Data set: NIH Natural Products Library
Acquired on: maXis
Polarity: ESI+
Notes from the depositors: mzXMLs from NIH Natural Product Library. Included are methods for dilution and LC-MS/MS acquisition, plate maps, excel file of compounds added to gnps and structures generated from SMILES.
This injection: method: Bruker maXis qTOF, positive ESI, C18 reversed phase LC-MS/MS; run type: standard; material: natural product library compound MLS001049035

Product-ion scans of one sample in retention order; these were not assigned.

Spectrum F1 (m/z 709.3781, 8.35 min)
> 25 %:
127.853, 128.955, 146.967, 164.105, 179.077, 184.844, 385.177, 439.852, 440.211, 491.243, 495.267, 552.340, 607.387, 607.426, 662.835, 663.441, 664.455, 694.368, 706.495, 707.170, 707.458, 709.374

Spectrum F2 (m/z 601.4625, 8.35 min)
> 25 %:
601.465
≤ 25 %:
129.993, 130.159, 181.083, 189.078, 215.123, 232.036, 252.885, 266.986, 294.981, 311.300, 322.204, 329.175, 350.836, 352.856, 355.132, 463.195, 532.252, 548.845, 559.103, 596.598, 599.412

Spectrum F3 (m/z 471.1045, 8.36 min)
> 25 %:
116.051, 172.116, 469.387
≤ 25 %:
105.967, 112.896, 116.071, 158.960, 161.854, 173.118, 174.131, 204.088, 220.073, 249.044, 268.099, 286.040, 295.009, 301.115, 344.147, 405.272, 410.231, 414.260, 455.215

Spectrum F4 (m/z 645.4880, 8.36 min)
> 25 %:
186.949, 642.434, 645.494
≤ 25 %:
116.053, 128.952, 159.021, 226.952, 240.956, 242.917, 250.882, 291.121, 292.134, 301.090, 368.355, 423.216, 437.201, 442.292, 452.777, 501.331, 583.838, 605.369, 643.938

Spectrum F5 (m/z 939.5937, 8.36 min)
> 25 %:
939.598
≤ 25 %:
121.011, 166.816, 188.102, 219.175, 226.957, 265.950, 273.161, 276.279, 277.174, 284.262, 285.266, 298.967, 352.859, 472.216, 631.412, 656.406, 685.434, 753.991, 869.598, 882.662, 937.697

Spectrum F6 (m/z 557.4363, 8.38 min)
> 25 %:
557.439
≤ 25 %:
108.078, 118.093, 135.003, 158.955, 179.994, 183.065, 218.914, 283.260, 284.821, 440.165, 441.423, 445.270, 451.685, 469.228, 525.838, 527.871, 550.309, 553.906, 554.857, 554.891, 555.375

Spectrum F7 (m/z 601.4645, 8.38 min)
> 25 %:
599.404, 601.464
≤ 25 %:
115.112, 123.117, 129.986, 131.073, 178.989, 186.887, 225.106, 226.952, 263.033, 285.824, 294.213, 298.984, 340.251, 475.478, 484.211, 552.356, 567.891, 580.021, 592.656, 598.380

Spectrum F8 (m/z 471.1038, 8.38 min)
> 25 %:
116.054, 129.986, 172.116, 433.294, 469.393
≤ 25 %:
120.102, 125.048, 135.005, 152.041, 174.120, 184.886, 198.971, 199.078, 204.091, 208.082, 209.080, 313.190, 355.147, 361.185, 400.263, 425.265, 469.349

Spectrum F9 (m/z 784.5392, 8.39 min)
> 25 %:
122.098
≤ 25 %:
107.072, 123.096, 124.088, 158.965, 226.950, 383.139, 439.203, 495.264, 496.269, 551.328, 607.396, 781.530

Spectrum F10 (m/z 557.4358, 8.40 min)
> 25 %:
557.438
≤ 25 %:
150.975, 208.884, 226.955, 238.910, 270.208, 273.171, 283.261, 311.300, 356.093, 386.236, 427.213, 437.063, 471.338, 481.674, 511.402, 521.275, 554.380, 554.458, 554.524, 555.382, 555.419

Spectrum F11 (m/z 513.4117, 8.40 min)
> 25 %:
513.414
≤ 25 %:
124.087, 158.968, 175.892, 181.010, 184.891, 199.002, 213.108, 215.135, 217.133, 226.954, 252.881, 264.912, 296.103, 372.176, 415.817, 436.839, 471.127, 474.398, 511.337, 511.830, 511.861

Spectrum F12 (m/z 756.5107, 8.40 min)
> 25 %:
696.352, 711.386, 712.386, 713.386
≤ 25 %:
251.106, 335.073, 387.222, 424.287, 523.230, 524.232, 574.248, 647.436, 656.334, 685.439, 686.441, 687.438, 688.451, 695.357, 697.355, 712.537, 714.383, 748.829

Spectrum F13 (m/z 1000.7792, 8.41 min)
> 25 %:
268.269, 337.102, 383.140, 439.203, 495.273, 496.267, 551.328, 552.330, 607.395, 608.395, 663.454, 664.470
≤ 25 %:
226.952, 296.220, 338.126, 338.339, 353.416, 385.182, 392.173, 575.700, 609.403, 664.452

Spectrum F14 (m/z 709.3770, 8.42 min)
> 25 %:
363.173, 371.179, 383.150, 384.142, 439.206, 440.212, 495.266, 496.264, 550.226, 551.330, 552.336, 607.400, 608.404, 663.454, 706.523, 707.489
≤ 25 %:
252.877, 375.949, 492.890, 524.379, 586.442, 677.483

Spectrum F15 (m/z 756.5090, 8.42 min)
> 25 %:
685.437, 711.381, 712.385, 713.389
≤ 25 %:
219.094, 317.049, 335.072, 387.208, 388.207, 490.192, 573.254, 632.436, 655.307, 656.322, 686.440, 687.438, 687.445, 688.448, 695.358, 696.353, 714.390, 753.488

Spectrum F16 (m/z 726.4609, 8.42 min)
> 25 %:
685.439, 686.441
≤ 25 %:
687.448, 688.446

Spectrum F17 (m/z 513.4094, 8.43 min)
> 25 %:
121.063, 158.966, 175.046, 175.954, 184.892, 222.017, 242.855, 260.008, 275.839, 318.793, 355.076, 371.171, 396.945, 397.961, 399.821, 403.251, 440.403, 442.293, 446.102, 448.349, 469.043, 473.086

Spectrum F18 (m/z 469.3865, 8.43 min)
> 25 %:
116.055, 469.389
≤ 25 %:
128.960, 139.073, 146.131, 158.965, 161.113, 172.116, 173.119, 209.999, 225.082, 293.694, 337.336, 365.092, 366.123, 374.368, 392.032, 392.158, 466.327, 466.533, 467.234, 467.355

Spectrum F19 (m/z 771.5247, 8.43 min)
> 25 %:
108.083, 109.075
≤ 25 %:
108.043, 110.070, 152.115, 200.144, 226.951, 256.276, 284.849, 288.157, 437.218, 439.293, 496.276, 497.257, 555.382, 564.372, 607.395, 654.466, 685.435, 686.442, 768.523, 769.594

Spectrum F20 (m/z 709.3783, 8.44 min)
> 25 %:
130.993, 197.033, 244.106, 315.179, 327.076, 383.144, 439.205, 441.211, 442.225, 495.264, 496.271, 551.321, 607.396, 608.366, 665.459, 670.455, 687.476, 689.530, 705.455, 706.514, 707.475, 709.382

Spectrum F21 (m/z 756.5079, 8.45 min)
> 25 %:
711.378, 712.382, 713.388
≤ 25 %:
317.055, 331.147, 335.065, 387.213, 424.272, 489.179, 490.184, 523.228, 524.224, 639.285, 655.323, 656.322, 685.429, 686.438, 687.441, 695.353, 696.348, 697.362, 714.388

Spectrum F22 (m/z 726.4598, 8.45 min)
> 25 %:
685.437, 686.440
≤ 25 %:
687.443

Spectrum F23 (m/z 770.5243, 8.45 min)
> 25 %:
108.081, 109.077
≤ 25 %:
129.990, 147.114, 163.038, 219.869, 226.955, 243.943, 324.002, 334.166, 360.941, 408.225, 417.018, 438.287, 438.316, 495.263, 551.324, 552.348, 607.428, 685.443, 736.451, 768.149

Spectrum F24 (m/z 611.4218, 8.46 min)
> 25 %:
611.421
≤ 25 %:
99.995, 117.089, 129.141, 135.003, 184.884, 186.228, 250.195, 252.887, 255.237, 282.271, 283.262, 343.120, 445.739, 487.408, 493.397, 529.394, 550.425, 604.169, 608.413, 609.353, 609.431

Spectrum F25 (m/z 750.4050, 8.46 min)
> 25 %:
709.381, 710.383, 711.380
≤ 25 %:
315.061, 331.147, 333.068, 387.208, 471.153, 487.183, 521.226, 631.425, 653.318, 685.432, 686.442, 693.347, 694.353, 695.350, 696.349, 712.383, 713.388

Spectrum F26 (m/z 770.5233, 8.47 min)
> 25 %:
108.080, 109.078
≤ 25 %:
96.981, 100.977, 103.096, 147.116, 172.106, 172.914, 226.949, 247.212, 292.919, 295.144, 364.930, 440.208, 440.305, 442.685, 493.039, 495.269, 541.815, 551.327, 685.441, 686.441

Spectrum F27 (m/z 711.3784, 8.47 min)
> 25 %:
216.924, 307.111, 324.902, 327.068, 363.187, 380.743, 384.172, 409.093, 439.201, 444.300, 495.267, 496.259, 551.314, 552.343, 553.342, 607.396, 609.277, 661.214, 663.450, 664.438, 687.458, 709.387

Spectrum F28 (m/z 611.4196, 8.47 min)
> 25 %:
611.421
≤ 25 %:
122.099, 145.086, 200.960, 222.085, 224.157, 227.954, 240.206, 265.971, 267.001, 339.337, 344.977, 371.166, 402.966, 410.435, 467.301, 529.255, 540.273, 570.933, 577.390, 609.361, 609.404

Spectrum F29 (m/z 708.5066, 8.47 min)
> 25 %:
383.142, 403.069, 439.198, 440.209, 495.267, 496.279, 551.322, 552.337, 607.392, 608.393, 663.458, 664.465, 705.501, 708.500
≤ 25 %:
165.961, 186.092, 197.970, 233.082, 426.512, 497.270, 575.197, 643.347

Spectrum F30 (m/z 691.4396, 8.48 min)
> 25 %:
687.437, 688.446, 689.453
≤ 25 %:
184.984, 195.104, 205.088, 226.956, 233.084, 251.097, 269.111, 308.150, 325.160, 424.287, 439.207, 551.323, 571.413, 627.419, 631.408, 644.095, 689.506, 689.656, 691.435

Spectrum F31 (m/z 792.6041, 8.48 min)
> 25 %:
130.160
≤ 25 %:
106.067, 109.083, 124.085, 129.987, 131.161, 134.123, 136.110, 175.135, 226.950, 311.293, 329.225, 362.922, 459.798, 463.784, 495.272, 518.183, 685.443, 686.555, 687.452, 709.383, 711.384

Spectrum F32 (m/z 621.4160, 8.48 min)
> 25 %:
621.418
≤ 25 %:
145.946, 158.965, 171.183, 177.124, 207.072, 243.950, 268.264, 284.855, 312.868, 324.313, 329.196, 340.359, 346.809, 377.210, 443.363, 454.148, 617.904, 618.476, 619.236, 619.369, 619.436

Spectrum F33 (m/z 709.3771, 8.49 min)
> 25 %:
217.107, 221.075, 307.111, 327.072, 371.169, 384.136, 421.199, 439.203, 440.219, 495.266, 496.271, 526.339, 551.331, 552.323, 573.929, 607.390, 608.399, 687.474, 706.454, 706.507, 707.471, 709.386

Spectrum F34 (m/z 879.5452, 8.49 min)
> 25 %:
217.105
≤ 25 %:
95.854, 129.990, 135.964, 171.095, 172.118, 213.138, 215.127, 218.073, 218.109, 222.130, 243.947, 264.931, 265.968, 283.265, 311.297, 352.956, 439.864, 441.309, 473.114, 685.443, 709.389

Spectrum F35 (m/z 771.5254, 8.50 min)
> 25 %:
108.081, 109.076
≤ 25 %:
108.032, 158.970, 175.950, 226.956, 234.184, 280.029, 355.135, 360.965, 430.910, 438.274, 444.291, 583.332, 607.374, 685.434, 686.435, 686.447, 687.441, 709.190, 711.366, 769.580

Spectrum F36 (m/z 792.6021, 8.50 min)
> 25 %:
130.159, 685.438
≤ 25 %:
107.083, 124.088, 126.103, 129.988, 130.078, 130.104, 131.162, 136.113, 175.953, 267.200, 301.211, 409.336, 459.279, 463.301, 473.037, 495.273, 551.336, 709.375, 711.371, 789.835

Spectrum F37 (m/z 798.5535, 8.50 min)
> 25 %:
134.095, 136.112, 137.110
≤ 25 %:
107.073, 108.086, 131.166, 133.977, 136.019, 136.043, 217.107, 226.950, 326.296, 466.302, 466.835, 482.342, 495.258, 545.379, 551.328, 608.407, 734.773, 755.357, 795.553

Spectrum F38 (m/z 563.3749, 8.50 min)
> 25 %:
561.399, 563.378
≤ 25 %:
156.082, 175.041, 222.115, 226.946, 281.296, 282.291, 298.351, 305.248, 310.311, 313.298, 320.875, 357.147, 363.382, 449.272, 489.881, 525.290, 532.365, 560.364, 560.405, 560.525

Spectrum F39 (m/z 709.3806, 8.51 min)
> 25 %:
383.137, 439.204, 440.217, 495.271, 552.325, 607.402, 687.475, 707.482, 709.385
≤ 25 %:
158.965, 259.796, 327.103, 371.125, 444.074, 448.902, 494.930, 496.202, 496.266, 551.326, 594.432, 663.448, 693.340

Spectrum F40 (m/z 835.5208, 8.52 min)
> 25 %:
173.079, 175.126
≤ 25 %:
133.079, 149.111, 158.961, 171.067, 171.145, 172.114, 172.925, 173.106, 174.125, 176.142, 279.164, 346.173, 428.992, 454.910, 507.338, 533.240, 560.361, 607.351, 685.438, 833.578

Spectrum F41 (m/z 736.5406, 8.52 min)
> 25 %:
98.965, 153.044, 158.959, 184.892, 195.063, 216.925, 226.952, 239.868, 244.931, 253.068, 258.902, 287.189, 352.882, 401.255, 403.275, 409.260, 495.274, 551.331, 607.393, 648.581, 733.564, 734.566

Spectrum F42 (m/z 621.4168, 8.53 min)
> 25 %:
162.100, 311.293, 441.214, 584.401, 619.026, 619.411, 619.449, 621.420
≤ 25 %:
135.001, 145.963, 213.111, 243.948, 246.082, 252.878, 256.879, 315.272, 372.872, 443.319, 504.223, 547.782, 618.468, 619.511

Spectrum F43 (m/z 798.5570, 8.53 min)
> 25 %:
134.100, 136.113, 137.110, 158.974, 495.262, 608.435, 795.532, 796.554
≤ 25 %:
102.886, 107.066, 121.090, 134.080, 138.099, 242.936, 252.970, 307.158, 309.184, 362.920, 375.216, 388.866, 458.845, 471.006

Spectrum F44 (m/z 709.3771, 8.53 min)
> 25 %:
439.199, 440.202, 495.266, 496.267, 551.330, 552.333, 607.389, 608.391, 663.455, 706.513, 707.443
≤ 25 %:
177.088, 198.133, 226.956, 282.075, 311.295, 382.234, 547.302, 669.441, 687.460, 687.477, 707.509

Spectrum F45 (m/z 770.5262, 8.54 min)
> 25 %:
108.081
≤ 25 %:
109.078, 111.088, 159.968, 164.991, 184.892, 208.071, 215.085, 217.950, 226.956, 292.965, 316.163, 383.145, 417.019, 424.264, 553.892, 607.404, 608.394, 609.397, 685.435, 686.457, 701.436

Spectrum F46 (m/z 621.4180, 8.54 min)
> 25 %:
619.418, 621.422
≤ 25 %:
109.098, 129.989, 158.968, 169.058, 181.946, 197.974, 215.091, 231.142, 262.169, 297.283, 337.361, 340.363, 341.262, 362.927, 382.207, 409.147, 419.225, 520.258, 618.867, 618.926

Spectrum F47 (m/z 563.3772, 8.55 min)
> 25 %:
158.967, 225.136, 282.278, 561.397, 563.384
≤ 25 %:
129.988, 150.048, 187.235, 224.891, 226.950, 243.942, 252.878, 256.294, 257.191, 269.940, 281.316, 310.319, 357.127, 392.919, 428.341, 469.573, 560.370

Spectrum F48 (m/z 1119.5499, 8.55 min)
> 25 %:
172.117, 471.107, 473.105
≤ 25 %:
116.053, 128.148, 158.967, 216.931, 226.952, 242.936, 270.022, 286.036, 288.027, 289.040, 357.157, 395.171, 472.105, 474.106, 475.109, 641.378, 685.442, 790.038, 820.711

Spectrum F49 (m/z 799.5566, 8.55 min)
> 25 %:
136.112, 137.109
≤ 25 %:
107.073, 119.042, 134.098, 135.012, 136.027, 136.085, 136.142, 137.139, 139.050, 158.961, 175.030, 226.956, 227.135, 357.232, 371.171, 467.331, 481.334, 515.475, 534.053, 796.541

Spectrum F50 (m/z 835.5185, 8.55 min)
> 25 %:
173.079, 175.124, 226.955
≤ 25 %:
159.091, 171.067, 171.101, 172.109, 173.109, 176.147, 177.142, 178.172, 467.325, 503.266, 520.830, 632.447, 685.436, 686.450, 806.514, 831.618, 832.588, 833.452, 833.612

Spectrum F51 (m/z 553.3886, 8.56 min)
> 25 %:
553.392
≤ 25 %:
115.963, 130.993, 174.117, 197.981, 238.925, 253.276, 283.265, 298.349, 321.203, 371.204, 385.190, 412.692, 416.180, 456.263, 470.197, 537.367, 538.914, 540.778, 550.620, 551.382, 551.632

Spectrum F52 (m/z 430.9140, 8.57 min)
> 25 %:
126.918, 158.962, 184.875, 311.300, 312.308, 428.314, 429.322
≤ 25 %:
200.002, 315.825, 320.864, 335.130, 357.287, 360.207, 364.820, 375.202, 425.116, 429.068, 429.105, 429.225

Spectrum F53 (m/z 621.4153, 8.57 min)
> 25 %:
340.349, 619.419, 621.415
≤ 25 %:
128.951, 129.985, 158.963, 205.129, 213.110, 224.882, 283.259, 297.299, 309.308, 327.191, 336.297, 371.127, 385.176, 447.307, 528.848, 618.339, 618.379, 618.429, 618.557

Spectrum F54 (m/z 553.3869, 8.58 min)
> 25 %:
550.633, 553.393
≤ 25 %:
169.042, 197.971, 236.112, 243.945, 295.301, 296.291, 296.356, 297.347, 298.338, 311.296, 334.172, 371.204, 385.211, 419.235, 487.829, 542.621, 548.660, 551.366, 551.419, 551.640

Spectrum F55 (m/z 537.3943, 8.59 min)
> 25 %:
147.067, 497.279
≤ 25 %:
128.948, 132.063, 142.939, 158.967, 199.007, 208.892, 232.738, 278.973, 281.055, 283.027, 285.039, 329.972, 345.983, 364.402, 377.941, 441.223, 492.248, 497.201, 498.286, 534.317

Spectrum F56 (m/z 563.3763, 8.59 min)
> 25 %:
561.402, 563.374
≤ 25 %:
95.085, 122.101, 158.965, 195.093, 211.058, 212.164, 222.194, 226.951, 281.299, 283.295, 314.345, 324.342, 372.766, 429.332, 449.300, 521.268, 560.404, 560.579, 561.117, 561.354

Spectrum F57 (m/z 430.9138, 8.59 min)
> 25 %:
213.011, 311.295, 348.141, 429.321
≤ 25 %:
158.962, 184.897, 226.948, 229.067, 231.901, 252.792, 311.149, 312.308, 313.306, 315.182, 384.270, 393.390, 413.254, 428.310, 428.355, 429.241

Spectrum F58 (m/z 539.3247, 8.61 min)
> 25 %:
497.280, 498.284
≤ 25 %:
97.099, 129.989, 135.006, 149.059, 151.969, 299.065, 337.159, 385.164, 400.919, 405.783, 441.217, 442.220, 442.270, 442.337, 498.739, 499.284, 533.200, 536.607, 537.341, 537.387

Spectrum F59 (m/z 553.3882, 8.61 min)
> 25 %:
158.960, 550.630, 551.353, 551.631, 553.392
≤ 25 %:
118.970, 123.093, 216.920, 226.948, 266.335, 298.328, 299.365, 310.251, 314.183, 335.236, 341.246, 357.276, 358.134, 414.214, 477.032, 536.418, 539.418

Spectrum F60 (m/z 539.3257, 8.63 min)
> 25 %:
441.221, 497.278, 498.283
≤ 25 %:
119.966, 150.047, 199.092, 209.016, 225.043, 235.047, 242.086, 299.052, 345.214, 358.847, 401.206, 442.212, 442.222, 458.063, 499.289, 499.588, 501.311, 516.298, 537.337

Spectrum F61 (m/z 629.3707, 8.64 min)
> 25 %:
629.377
≤ 25 %:
115.114, 158.897, 158.962, 184.886, 226.952, 256.903, 265.965, 269.251, 283.262, 312.303, 314.963, 339.143, 397.960, 426.221, 502.323, 520.302, 527.476, 542.525, 574.401, 626.847, 627.493

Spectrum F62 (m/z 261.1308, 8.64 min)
> 25 %:
120.099, 124.046, 181.088, 201.136, 210.102, 227.054, 234.104, 235.080, 246.116, 246.165, 246.900, 248.137, 255.111
≤ 25 %:
259.138

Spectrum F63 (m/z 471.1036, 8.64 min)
> 25 %:
116.053, 128.951, 136.092, 172.116, 174.120, 177.137, 226.961, 230.002, 267.184, 281.900, 286.049, 363.772, 401.314, 469.393
≤ 25 %:
158.912, 161.861, 173.112, 184.886, 230.897, 299.097, 329.149, 385.290
